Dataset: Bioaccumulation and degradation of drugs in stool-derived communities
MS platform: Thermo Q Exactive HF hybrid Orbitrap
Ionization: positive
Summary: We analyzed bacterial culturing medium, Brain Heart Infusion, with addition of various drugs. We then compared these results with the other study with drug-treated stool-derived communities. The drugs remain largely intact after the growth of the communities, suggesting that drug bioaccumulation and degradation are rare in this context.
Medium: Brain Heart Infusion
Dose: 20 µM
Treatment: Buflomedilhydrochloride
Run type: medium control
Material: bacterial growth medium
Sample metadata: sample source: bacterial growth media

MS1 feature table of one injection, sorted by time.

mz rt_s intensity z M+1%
724.3152 172 1.5e6 - -
398.2038 172 1.5e6 - -
559.2717 172 1.1e6 - -
288.2278 172 9.8e5 - -
409.2201 172 9.1e5 - -
174.1601 172 8.8e5 - -
358.1719 172 8.7e5 - -
403.1823 172 8.7e5 - -
300.1666 172 8.2e5 - -
352.7265 172 6.9e5 - -
325.1132 172 6.9e5 - -
373.1833 172 6.3e5 - -
223.0746 172 6.2e5 - -
318.1296 172 6.0e5 - -
485.2351 172 5.9e5 - -
757.3744 172 5.3e5 - -
488.2835 172 5.1e5 - -
405.7817 172 5.1e5 - -
390.1770 172 4.0e5 - -
103.1232 172 3.9e5 - -
125.0711 172 3.9e5 - -
217.1184 172 3.4e5 - -
414.2712 173 3.7e6 1 23
405.1981 173 3.5e6 1 21
375.2352 173 2.9e6 1 14
443.7426 173 2.8e6 2 60
661.3310 173 2.6e6 3 101
187.1260 173 1.5e6 - -
267.1010 173 9.8e5 - -
313.6972 173 4.9e5 - -
421.1927 173 4.7e5 - -
241.1295 173 4.1e5 - -
402.1979 173 3.1e5 - -
369.2497 173 4.2e6 1 20
357.2496 173 4.1e6 1 16
375.2235 173 3.1e6 1 17
185.1285 173 3.0e6 - -
373.2446 173 2.6e6 - -
294.1672 173 2.2e6 - -
400.2554 173 1.5e6 - -
617.6507 173 1.2e6 3 98
111.5591 173 1.2e6 - -
435.2084 173 1.1e6 - -
425.7245 173 1.1e6 2 42
111.5615 173 8.1e5 - -
589.2820 173 8.0e5 - -
626.3866 173 7.4e5 - -
250.1656 173 6.7e5 - -
422.7353 173 5.8e5 - -
278.6764 173 4.0e5 - -
199.6234 173 3.4e5 - -
179.1284 173 3.8e6 2 22
549.3033 173 3.5e6 1 40
360.6874 173 2.4e6 2 34
402.2461 173 2.3e6 1 24
422.2503 173 1.9e6 1 23
416.2616 173 1.6e6 - -
383.2039 173 1.2e6 1 29
546.2400 173 1.2e6 1 31
462.2194 173 9.9e5 - -
412.2184 173 9.8e5 - -
147.5872 173 8.1e5 - -
489.2303 173 7.8e5 - -
764.3643 173 7.5e5 - -
306.1295 173 7.5e5 - -
386.2033 173 7.4e5 - -
381.2132 173 7.2e5 - -
521.2772 173 7.0e5 - -
61.5446 173 6.9e5 - -
68.5461 173 6.0e5 - -
318.6769 173 5.9e5 - -
460.2750 173 5.7e5 - -
224.1393 173 5.6e5 - -
548.2929 173 5.6e5 - -
349.1903 173 5.4e5 - -
612.3717 173 5.1e5 - -
486.2916 173 4.8e5 - -
257.1609 173 4.7e5 - -
61.5456 173 4.7e5 - -
318.2023 173 4.6e5 - -
475.2871 173 4.5e5 - -
68.5472 173 4.2e5 - -
247.1782 173 3.9e5 - -
91.0546 173 3.8e5 - -
720.3673 173 3.1e5 - -
331.2088 174 4.2e6 - -
205.0819 174 4.0e6 1 10
679.3526 174 3.9e6 1 33
189.1346 174 3.1e6 - -
374.2396 174 2.0e6 - -
348.1402 174 1.9e6 - -
180.0866 174 1.8e6 - -
345.1768 174 1.6e6 1 18
312.1669 174 1.5e6 - -
275.1551 174 1.5e6 - -
388.2555 174 1.5e6 - -
472.2896 174 1.4e6 - -
413.7627 174 1.2e6 - -
504.2489 174 1.1e6 - -
188.1393 174 1.1e6 - -
198.0873 174 1.1e6 - -
455.2251 174 8.1e5 - -
225.1234 174 6.8e5 - -
489.2766 174 6.6e5 - -
547.2902 174 6.5e5 - -
187.0713 174 6.3e5 - -
346.2088 174 4.7e5 - -
295.0958 174 4.6e5 - -
401.1780 174 4.0e5 - -
469.2406 174 3.7e5 - -
437.2139 174 3.3e5 - -
444.2086 174 3.1e5 - -
524.2829 174 3.1e5 - -
338.1823 174 4.3e6 1 17
328.1061 174 3.8e6 1 11
163.0714 174 2.8e6 - -
382.6860 174 1.9e6 2 64
631.2756 174 1.7e6 1 27
802.4453 174 9.6e5 1 36
368.6978 174 8.5e5 - -
485.7719 174 7.5e5 - -
406.1819 174 7.5e5 - -
545.2558 174 7.0e5 - -
522.2663 174 5.7e5 - -
323.1448 174 5.4e5 - -
304.6515 174 5.0e5 - -
275.1349 174 5.0e5 - -
339.1399 174 4.9e5 - -
265.1946 174 4.7e5 - -
240.0969 174 4.5e5 - -
363.2005 174 4.5e5 - -
70.0292 174 4.4e5 - -
621.8186 174 4.2e5 2 105
263.6346 174 3.5e5 - -
544.3196 174 3.4e5 - -
336.6909 174 3.1e5 - -
353.2116 174 3.0e5 - -
310.1762 175 3.7e6 1 20
259.1400 175 3.5e6 1 11
204.0979 175 2.6e6 - -
373.1718 175 2.5e6 1 18
74.0241 175 2.5e6 - -
191.0662 175 8.1e5 - -
523.2246 175 5.6e5 - -
392.1661 175 5.3e5 - -
388.1824 175 5.3e5 - -
302.1346 175 5.2e5 - -
544.7729 175 4.4e5 - -
350.1559 175 3.7e5 - -
342.1773 175 3.4e5 - -
144.1020 175 3.2e5 - -
222.6445 175 3.1e5 - -
235.0925 175 4.2e6 1 9
192.0866 175 2.5e6 - -
133.5843 175 2.2e6 - -
178.0710 175 1.8e6 - -
220.0816 175 1.6e6 - -
274.1033 175 1.6e6 - -
561.2510 175 1.1e6 - -
408.2094 175 1.1e6 - -
405.7110 175 1.0e6 2 59
389.2151 175 6.8e5 - -
222.0972 175 6.8e5 - -
411.1614 175 6.7e5 - -
546.2885 175 6.7e5 - -
279.1186 175 5.4e5 - -
590.2986 175 5.0e5 2 103
317.1455 175 5.0e5 - -
886.4158 175 4.9e5 - -
306.6894 175 3.8e5 - -
449.1881 175 3.7e5 - -
280.1393 175 3.6e5 - -
295.1137 175 4.2e6 1 11
305.1455 175 3.5e6 - -
303.2027 175 3.4e6 1 11
324.0593 175 3.0e6 - -
262.1035 175 2.5e6 - -
250.0922 175 2.2e6 - -
161.1285 175 2.1e6 - -
646.3233 175 1.5e6 3 174
231.0977 175 1.4e6 - -
259.0926 175 1.3e6 - -
309.1293 175 1.1e6 - -
238.0922 175 9.3e5 - -
112.0508 175 9.2e5 - -
381.7110 175 8.9e5 - -
292.1028 175 8.7e5 - -
249.1452 175 8.3e5 - -
435.1725 175 8.0e5 - -
253.0854 175 7.7e5 - -
378.1508 175 7.5e5 - -
347.1563 175 7.3e5 - -
344.2005 175 7.2e5 - -
556.2986 175 7.2e5 2 83
283.1524 175 6.7e5 - -
190.1074 175 6.5e5 - -
264.1189 175 6.3e5 - -
353.1558 175 6.2e5 - -
294.1545 175 5.4e5 - -
324.1842 175 5.0e5 - -
